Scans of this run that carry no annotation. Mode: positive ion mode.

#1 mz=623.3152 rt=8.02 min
mz,intensity
283.0225,100
341.3113,62
443.2516,52
455.9789,49
461.2684,54
540.0076,42
540.0558,41
558.0208,68
577.5173,40
623.3094,66

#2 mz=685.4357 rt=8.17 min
mz,intensity
94.0759,2
475.2027,2
496.2646,4
527.2746,3
553.3373,4
589.4277,4
609.3833,4
665.4760,2
682.3993,2
685.4352,100

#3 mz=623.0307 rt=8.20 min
mz,intensity
147.0574,18
181.0884,17
320.8591,18
443.2546,19
443.7194,20
540.0095,46
551.4977,17
573.7943,20
604.3439,19
623.0291,100

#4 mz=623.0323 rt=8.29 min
mz,intensity
235.0853,24
283.0288,32
345.7344,34
444.2504,28
455.9707,30
475.9828,29
477.9886,83
540.0025,94
558.0132,34
623.0370,100

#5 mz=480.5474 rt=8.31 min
mz,intensity
81.0704,8
236.2106,5
256.2978,11
277.1395,9
309.3834,9
339.2036,6
342.3085,6
365.0997,6
449.8627,6
480.5520,100

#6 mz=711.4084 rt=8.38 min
mz,intensity
124.9993,7
184.0840,10
214.0487,7
369.2227,7
381.1712,28
382.1911,7
383.1674,100
383.2150,7
384.1675,31
478.3409,12

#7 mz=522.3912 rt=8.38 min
mz,intensity
98.9835,9
155.0119,9
164.9794,6
184.0722,9
347.1906,6
348.3638,100
349.3674,26
350.3677,7
366.3696,19
367.3759,11

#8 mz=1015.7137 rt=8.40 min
mz,intensity
349.1636,2
353.2666,4
494.3594,3
495.3649,4
520.3799,6
521.3774,3
685.4337,100
686.4374,42
687.4419,13
688.4519,4

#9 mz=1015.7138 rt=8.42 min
mz,intensity
111.1238,10
351.2005,9
353.1557,14
441.7224,8
520.3717,12
685.4354,100
686.4344,77
687.4384,23
757.5434,9
760.5728,16

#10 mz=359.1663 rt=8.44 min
mz,intensity
126.9820,25
150.9859,25
156.9972,16
167.0053,15
178.9796,100
199.0191,32
213.0364,19
227.0475,15
241.0622,26
359.1695,15

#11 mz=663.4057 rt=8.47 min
mz,intensity
357.1648,8
358.1721,3
359.1662,100
360.1694,22
361.1690,3
439.2005,2
495.2654,10
496.2677,3
551.3275,8
607.3882,4

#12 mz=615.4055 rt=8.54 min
mz,intensity
255.0679,4
331.1365,2
333.1495,11
334.1624,7
335.1653,100
336.1699,21
337.1664,3
351.1602,6
353.1778,11
354.1821,4

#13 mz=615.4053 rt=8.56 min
mz,intensity
255.0688,3
333.1635,10
334.1585,9
335.1658,100
336.1698,23
337.1698,6
351.1605,5
352.1749,3
353.1782,15
354.1795,3

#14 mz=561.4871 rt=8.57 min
mz,intensity
86.1013,11
104.1075,86
125.0013,16
133.1020,6
181.0257,6
181.1581,7
184.0735,100
263.2385,7
501.3212,9
505.3362,7

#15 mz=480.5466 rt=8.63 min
mz,intensity
167.9470,5
181.1089,4
225.0503,4
239.1303,4
240.1339,4
256.2969,15
309.1718,5
337.2164,4
421.2188,4
480.5516,100

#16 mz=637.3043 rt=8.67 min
mz,intensity
239.0485,8
337.0240,40
393.0847,41
394.0837,7
525.1836,53
526.1845,31
581.2414,100
582.2446,38
583.2394,8
637.3033,42

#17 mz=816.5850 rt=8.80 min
mz,intensity
146.9825,12
154.1022,23
154.1427,14
184.0716,100
185.0800,11
637.4474,8
756.5414,19
757.5417,24
758.5311,23
816.5822,27

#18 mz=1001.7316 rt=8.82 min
mz,intensity
337.1009,39
337.1599,5
337.1978,5
338.1091,6
338.1630,5
341.1527,9
685.4324,100
686.4420,43
687.4418,13
703.4436,7

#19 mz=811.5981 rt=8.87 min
mz,intensity
146.9835,7
149.0892,5
184.0728,100
185.0780,11
625.5092,9
697.4753,4
749.5073,4
750.5046,5
808.5820,10
809.5704,5

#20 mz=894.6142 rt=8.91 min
mz,intensity
263.2345,23
280.2661,40
314.2704,100
315.2684,23
534.4886,30
535.4897,14
552.4991,31
553.5060,29
685.4252,20
714.5499,19

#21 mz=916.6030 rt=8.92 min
mz,intensity
177.1127,32
253.1026,21
468.0858,22
478.3189,34
685.4321,37
686.4432,24
756.5547,21
782.6017,24
913.5790,23
916.6033,100

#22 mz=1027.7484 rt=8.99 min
mz,intensity
364.1819,6
365.1555,11
365.1843,7
365.2325,8
365.2996,16
366.2025,7
366.3043,6
685.4361,100
686.4311,54
687.4275,12

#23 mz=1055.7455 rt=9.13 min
mz,intensity
391.3184,9
392.2190,8
393.1944,8
393.2926,36
394.3073,9
396.2101,10
685.4375,100
686.4346,41
703.4489,8
756.5453,7

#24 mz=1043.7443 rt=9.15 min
mz,intensity
379.1641,4
383.1630,4
385.1786,4
496.3619,4
685.4325,100
685.7948,5
686.4383,50
687.4330,13
756.5608,4
757.5406,5

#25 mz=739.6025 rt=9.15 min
mz,intensity
184.0733,100
185.0774,19
186.0769,7
381.2966,77
382.2971,20
383.2972,2
601.5059,2
735.5753,4
736.5638,2
737.5809,2

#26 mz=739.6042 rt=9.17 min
mz,intensity
184.0734,100
185.0757,14
186.0798,4
241.0744,2
381.2986,43
382.2996,7
385.2400,2
735.5656,5
736.5762,2
737.5777,2

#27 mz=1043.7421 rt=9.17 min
mz,intensity
377.1553,3
381.1903,5
381.3205,3
382.1879,4
383.1591,3
383.1975,4
685.4389,100
685.6819,2
686.4374,40
687.4477,12

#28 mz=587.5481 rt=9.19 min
mz,intensity
104.1055,19
177.1234,6
181.0260,5
184.0668,9
230.9863,7
254.1430,5
316.0175,5
521.4568,5
585.5809,7
587.5527,100

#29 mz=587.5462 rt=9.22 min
mz,intensity
86.0939,8
104.1106,9
125.0941,8
184.0709,22
218.0278,11
449.3892,16
531.3380,11
543.3552,8
585.4197,8
587.5479,100

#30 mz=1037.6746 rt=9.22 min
mz,intensity
204.0858,48
205.0919,14
236.2416,19
264.2643,14
366.1531,17
492.4757,100
493.4813,25
534.4916,17
655.5259,17
816.5963,16

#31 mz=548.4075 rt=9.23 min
mz,intensity
155.0108,10
374.3804,4
376.3952,100
377.3931,22
394.4025,41
395.4033,4
396.4293,4
474.3659,8
530.4031,4
548.4060,5

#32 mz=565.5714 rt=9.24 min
mz,intensity
281.3302,12
282.2779,100
283.2794,10
299.2987,20
309.3240,13
310.3067,70
311.3125,10
327.3300,15
397.3818,11
563.4283,10

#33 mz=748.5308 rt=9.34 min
mz,intensity
164.0094,7
184.0725,100
185.0767,12
361.2733,17
387.2878,29
389.3040,15
604.5262,6
611.5411,9
705.4872,6
746.5670,10

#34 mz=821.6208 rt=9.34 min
mz,intensity
162.0987,4
184.0720,100
184.1060,6
185.0754,7
280.2743,4
479.3347,6
756.5469,16
786.4362,4
818.6100,8
819.5955,5

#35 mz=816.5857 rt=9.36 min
mz,intensity
150.1031,5
154.0985,10
171.0614,5
184.0736,100
264.2802,6
756.5598,9
757.5165,23
758.5126,10
814.5543,7
816.5944,12

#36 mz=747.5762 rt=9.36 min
mz,intensity
184.0726,100
185.0725,9
361.2731,15
387.2884,13
390.2791,13
603.5297,9
604.5373,6
744.5892,32
745.5873,19
747.5705,11

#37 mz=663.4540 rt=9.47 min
mz,intensity
184.0724,96
439.2050,22
440.2066,17
495.2643,100
496.2682,34
551.3279,70
552.3286,22
607.3873,43
608.3815,14
609.3964,14

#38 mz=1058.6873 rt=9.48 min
mz,intensity
554.5192,15
572.5276,100
573.5233,44
573.5624,15
574.5273,14
685.4241,9
686.4200,8
734.5822,13
757.5679,10
816.5812,10

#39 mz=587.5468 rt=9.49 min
mz,intensity
86.1066,2
126.0526,2
147.0787,2
166.0903,2
198.9749,2
240.1035,2
503.3379,2
531.3162,3
558.0435,2
587.5461,100

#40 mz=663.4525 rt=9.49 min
mz,intensity
184.0730,100
185.0766,11
392.3001,9
439.2027,11
495.2672,73
496.2722,26
551.3260,40
552.3368,15
607.3834,29
608.4021,9

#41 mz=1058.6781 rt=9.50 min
mz,intensity
273.2693,9
274.1665,9
400.2019,13
554.5150,11
572.5241,100
573.5163,35
574.5217,10
685.4293,12
686.4426,11
756.5514,12

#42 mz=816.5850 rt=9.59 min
mz,intensity
97.1042,7
146.9821,10
184.0719,100
185.0722,10
635.5433,7
756.5319,6
757.5081,33
758.5084,12
813.6016,5
816.5880,28

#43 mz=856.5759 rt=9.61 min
mz,intensity
86.0981,2
184.0756,4
194.1142,2
262.2571,3
279.2260,3
305.9772,6
675.5347,2
744.0790,2
800.5076,2
856.5779,100

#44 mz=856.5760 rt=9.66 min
mz,intensity
133.1030,4
184.0742,10
185.0761,3
228.1330,4
525.3761,4
673.5258,3
686.5473,4
719.3869,3
853.5461,3
856.5739,100

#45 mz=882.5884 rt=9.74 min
mz,intensity
184.0717,13
193.1169,3
305.9887,5
341.1501,3
465.2779,3
483.2102,3
744.6108,3
843.4973,3
879.4734,3
882.5894,100

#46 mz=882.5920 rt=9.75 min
mz,intensity
184.0707,2
185.0768,2
217.1410,2
305.9808,4
337.1518,2
346.1306,2
389.0404,2
452.2781,2
756.5468,3
882.5897,100

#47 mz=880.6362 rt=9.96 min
mz,intensity
184.0706,6
283.9921,6
301.2905,9
318.3053,6
520.4947,9
538.5169,50
539.5179,21
556.5284,100
557.5359,49
558.5406,7

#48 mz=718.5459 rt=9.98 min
mz,intensity
184.0735,100
185.0744,5
239.2355,5
262.2487,5
265.2502,4
313.2679,3
337.2680,3
577.5189,43
578.5217,20
579.5229,4

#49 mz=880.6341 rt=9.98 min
mz,intensity
184.0690,3
256.2694,5
282.2763,6
300.2864,11
520.5186,4
538.5182,59
539.5259,28
556.5306,100
557.5314,41
558.5309,9

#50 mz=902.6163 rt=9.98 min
mz,intensity
173.1506,7
184.0753,11
341.3149,5
510.3972,6
600.5490,5
734.5601,5
756.5610,11
762.5381,6
898.6528,7
902.6138,100

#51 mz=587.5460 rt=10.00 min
mz,intensity
89.0606,7
209.1148,7
247.2103,8
303.1348,6
337.1616,5
341.1490,5
489.4390,7
527.3297,5
584.6068,5
587.5476,100

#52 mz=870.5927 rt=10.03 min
mz,intensity
158.0880,8
184.0721,9
272.2510,9
410.2359,9
490.3698,13
525.4938,17
743.4929,8
816.5776,9
867.5687,7
870.5944,100

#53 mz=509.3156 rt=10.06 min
mz,intensity
111.0771,6
123.0397,7
133.0680,6
185.1034,5
185.1505,7
224.1422,6
256.2649,7
283.2521,5
507.5631,5
509.3149,100

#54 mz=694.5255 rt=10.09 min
mz,intensity
184.0725,26
185.0751,5
299.3135,5
309.2852,6
311.2896,8
551.4993,25
551.5803,6
691.5145,5
692.4492,5
694.5219,100

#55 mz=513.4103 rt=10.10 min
mz,intensity
95.0865,9
110.0923,9
201.8668,13
283.2794,11
335.0658,9
355.2266,7
427.2267,11
511.2984,7
511.5018,6
513.4155,100

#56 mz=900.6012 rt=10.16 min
mz,intensity
131.0382,6
184.0751,11
339.1089,5
396.1667,4
410.1598,4
511.4096,5
756.5390,10
782.5653,8
835.5827,5
900.5989,100

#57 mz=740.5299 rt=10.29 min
mz,intensity
164.0078,13
184.0738,100
185.0740,10
186.0772,4
203.1818,4
239.0556,11
241.0658,11
577.5167,4
603.5361,36
697.4796,5

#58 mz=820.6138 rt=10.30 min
mz,intensity
184.0725,100
756.5680,6
759.5329,16
759.5817,8
760.5302,6
760.6091,6
761.5241,6
817.5895,10
818.6126,12
820.6198,11

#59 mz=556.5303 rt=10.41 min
mz,intensity
95.0871,66
123.0523,75
211.0876,52
225.0400,100
256.2634,96
265.2325,59
287.0000,74
355.0715,62
366.1924,83
373.3178,54

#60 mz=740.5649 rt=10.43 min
mz,intensity
149.0600,2
184.0733,43
185.0769,4
186.0777,4
221.0421,2
239.0551,14
241.0695,2
603.5364,15
738.5543,3
740.5645,100

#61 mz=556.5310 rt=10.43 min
mz,intensity
109.0678,48
124.0834,58
153.0970,70
181.0856,39
225.0403,100
267.1208,43
290.2531,37
365.1473,40
381.2152,38
425.1405,41

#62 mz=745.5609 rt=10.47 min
mz,intensity
184.0728,100
185.0767,4
265.2541,3
341.3108,3
603.5321,38
604.5368,23
605.5466,4
633.4271,8
743.5125,5
745.5529,37

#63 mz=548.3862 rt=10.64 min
mz,intensity
181.0843,5
251.0453,15
307.1089,30
308.1136,5
335.2867,5
363.1714,100
364.1774,19
419.2311,36
420.2338,6
475.2985,15

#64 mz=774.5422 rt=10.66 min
mz,intensity
120.9650,12
164.0082,25
184.0730,100
185.0726,9
731.5013,31
732.4955,15
733.5060,10
771.6000,9
772.6157,10
774.5352,60

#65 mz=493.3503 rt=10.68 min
mz,intensity
167.1068,45
205.0850,46
215.1305,100
222.1120,85
287.1631,43
383.3192,66
391.2045,55
460.3749,48
477.2224,49
490.3249,60

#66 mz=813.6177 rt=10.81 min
mz,intensity
184.0742,100
185.0772,7
243.1647,5
626.5118,6
627.5101,10
675.4634,6
809.5830,9
810.5870,17
811.6156,10
813.6291,8

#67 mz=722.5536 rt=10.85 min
mz,intensity
91.0625,2
111.0807,2
111.1044,2
133.0910,3
137.1326,2
184.0710,2
352.1893,1
584.5467,1
719.5555,2
722.5537,100

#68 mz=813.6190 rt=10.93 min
mz,intensity
179.0642,10
184.0741,100
270.0474,9
293.2161,10
626.5221,15
751.4979,12
757.5023,12
810.5961,12
811.5040,9
813.6283,10

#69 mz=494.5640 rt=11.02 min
mz,intensity
95.0865,7
187.0364,100
188.0359,12
191.1095,12
226.0761,7
271.1182,7
307.1511,12
325.1750,7
453.3377,11
494.5655,84

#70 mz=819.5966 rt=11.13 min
mz,intensity
86.0951,9
107.0838,9
184.0736,26
221.0855,8
239.1334,13
297.0831,10
756.5515,15
816.5292,10
817.5901,41
819.5984,100

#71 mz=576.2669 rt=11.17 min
mz,intensity
123.0843,8
163.9865,6
181.0780,8
519.2114,35
520.2032,7
521.2041,12
535.2394,100
535.3036,10
536.2496,24
537.2401,34

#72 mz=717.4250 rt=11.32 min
mz,intensity
134.1083,4
151.1145,8
184.0700,4
193.1544,4
441.2130,5
497.2778,100
497.3774,4
498.2875,23
714.5056,6
717.4198,17

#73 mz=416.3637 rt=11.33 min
mz,intensity
122.0690,7
123.0792,6
138.0710,5
150.0673,21
151.0752,100
152.0812,10
164.0834,12
191.1088,18
413.3217,5
416.3631,7

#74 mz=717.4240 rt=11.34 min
mz,intensity
137.0939,6
184.0733,6
193.1585,8
364.1749,6
441.2082,6
497.2786,100
498.2849,33
577.5177,7
715.5427,7
717.4210,20

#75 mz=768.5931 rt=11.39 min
mz,intensity
146.9790,6
184.0762,60
305.1698,5
627.5470,7
630.5800,5
697.4771,5
708.4846,5
723.4759,8
766.5635,8
768.5946,100

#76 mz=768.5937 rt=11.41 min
mz,intensity
124.9999,6
184.0747,32
221.1150,6
625.5239,8
627.5251,7
765.6056,9
766.4799,6
766.5482,9
766.5815,9
768.5922,100

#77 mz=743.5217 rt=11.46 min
mz,intensity
184.0719,46
264.2671,26
282.2783,38
300.2871,23
318.3018,35
566.5493,100
567.5540,32
584.5721,30
603.5332,24
743.5222,46

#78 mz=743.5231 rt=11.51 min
mz,intensity
184.0734,39
185.0834,21
264.2668,27
282.2745,34
300.2860,28
318.2972,28
566.5492,100
584.5649,46
603.5306,32
743.5248,81

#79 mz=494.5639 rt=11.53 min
mz,intensity
111.0790,16
121.0605,8
205.0932,9
242.2969,9
253.1073,7
391.2026,9
421.1947,8
436.1945,7
492.5472,8
494.5620,100

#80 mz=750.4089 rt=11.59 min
mz,intensity
184.0772,6
361.2740,27
362.2818,6
392.2907,6
585.5622,4
611.5392,5
709.3805,100
710.3820,39
711.3793,64
712.3876,17

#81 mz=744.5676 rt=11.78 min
mz,intensity
123.1153,6
135.1209,13
161.1290,6
184.0730,100
259.2406,7
264.2667,6
603.5322,12
604.5543,9
666.1143,6
712.6793,7

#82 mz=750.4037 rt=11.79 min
mz,intensity
184.0757,2
203.1768,2
361.2724,16
362.2750,3
392.2872,4
611.5240,2
709.3802,100
710.3851,45
711.3798,45
712.3804,15

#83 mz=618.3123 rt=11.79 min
mz,intensity
315.0588,28
317.0580,12
333.0665,77
334.0695,16
335.0633,29
521.2228,100
522.2245,28
523.2241,39
524.2233,9
577.2925,9

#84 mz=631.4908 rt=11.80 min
mz,intensity
111.0739,4
134.1068,5
147.1094,4
157.1603,4
225.0457,4
280.2626,5
285.0120,4
596.4368,4
629.5708,4
631.4907,100

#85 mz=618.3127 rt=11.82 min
mz,intensity
315.0572,24
317.0533,9
333.0656,94
334.0713,10
335.0669,30
521.2224,100
522.2260,32
523.2217,48
524.2278,10
577.2896,7

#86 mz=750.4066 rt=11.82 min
mz,intensity
361.2675,7
362.2773,2
392.2907,4
709.3768,100
709.4668,3
709.5613,2
710.3808,47
711.3765,39
712.3785,8
713.3781,3

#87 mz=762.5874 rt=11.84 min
mz,intensity
164.0089,4
184.0733,100
185.0753,5
193.1290,3
338.2729,3
538.3436,5
604.4638,4
650.4642,6
760.5948,6
762.5895,42

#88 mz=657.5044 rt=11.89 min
mz,intensity
140.0417,6
223.1328,5
257.1441,5
307.1940,5
370.1974,5
458.2882,6
474.1443,7
599.5387,5
636.9974,6
657.5018,100

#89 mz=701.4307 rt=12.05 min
mz,intensity
193.1267,5
253.2165,5
337.2740,7
339.2863,22
355.0674,8
568.3266,8
625.3791,9
645.3660,100
646.3693,42
663.5778,6

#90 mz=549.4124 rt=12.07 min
mz,intensity
95.0838,18
155.1439,17
193.0146,17
299.2220,38
355.2868,26
377.2635,21
439.3827,27
546.5471,15
547.3698,17
549.4122,100

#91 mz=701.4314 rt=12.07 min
mz,intensity
237.1068,5
339.2925,13
357.0653,5
359.0354,5
569.3304,7
625.3966,10
645.3655,100
646.3683,44
647.3604,7
699.4708,7

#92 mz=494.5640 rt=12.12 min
mz,intensity
91.0168,12
102.0621,9
137.0953,13
144.0794,12
195.0981,11
197.0796,13
256.2980,8
373.2646,9
436.3361,8
494.5657,100

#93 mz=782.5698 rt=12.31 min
mz,intensity
146.9815,44
158.9638,15
184.0732,100
239.2369,15
388.2921,10
577.5221,32
599.4996,17
723.4968,28
724.4925,10
782.5632,63

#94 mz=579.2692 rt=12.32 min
mz,intensity
123.0389,10
164.9181,100
227.1936,10
237.1089,10
295.1752,10
299.0536,9
299.3051,8
308.9936,10
311.3026,11
377.2638,8

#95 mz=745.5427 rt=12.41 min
mz,intensity
164.9189,15
184.0745,100
193.0881,12
281.2706,9
549.3392,8
604.5270,10
681.5270,9
703.4553,10
744.0074,11
745.5344,52

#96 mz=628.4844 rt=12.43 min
mz,intensity
104.9921,7
222.8950,7
264.2669,11
267.2650,7
297.2733,9
497.2778,6
560.5040,100
561.4943,26
562.5049,13
625.5035,8

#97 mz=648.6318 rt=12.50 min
mz,intensity
181.0853,6
252.2673,9
253.2689,11
264.2687,100
265.2691,13
266.2830,8
282.2859,13
560.4965,10
632.6530,6
646.5695,7

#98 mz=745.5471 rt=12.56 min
mz,intensity
139.0733,7
165.0565,7
184.0743,37
195.0680,7
285.1692,7
353.1942,8
633.4312,11
634.4246,7
743.5339,9
745.5526,100

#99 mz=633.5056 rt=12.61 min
mz,intensity
101.0968,13
190.0512,10
226.9505,12
265.2798,9
266.2911,11
291.1489,11
562.5146,12
562.8484,10
563.5101,9
633.5041,100

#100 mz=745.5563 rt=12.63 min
mz,intensity
184.0731,16
221.0475,4
240.0594,2
257.0624,4
603.5245,2
604.5464,2
633.4341,12
634.4326,5
743.5366,5
745.5550,100

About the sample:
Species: Homo sapiens
Mass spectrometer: maXis
Study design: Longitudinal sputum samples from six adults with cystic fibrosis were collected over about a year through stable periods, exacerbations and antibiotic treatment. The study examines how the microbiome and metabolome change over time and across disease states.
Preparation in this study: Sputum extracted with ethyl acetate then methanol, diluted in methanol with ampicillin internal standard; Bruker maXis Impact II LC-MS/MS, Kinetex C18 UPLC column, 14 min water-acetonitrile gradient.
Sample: extract: ethyl acetate and methanol; clinical group: cystic fibrosis; method: Bruker maXis Impact II, C18 reversed-phase LC-MS/MS; material: sputum
Data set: Longitudinal CF Sputum Samples
Repository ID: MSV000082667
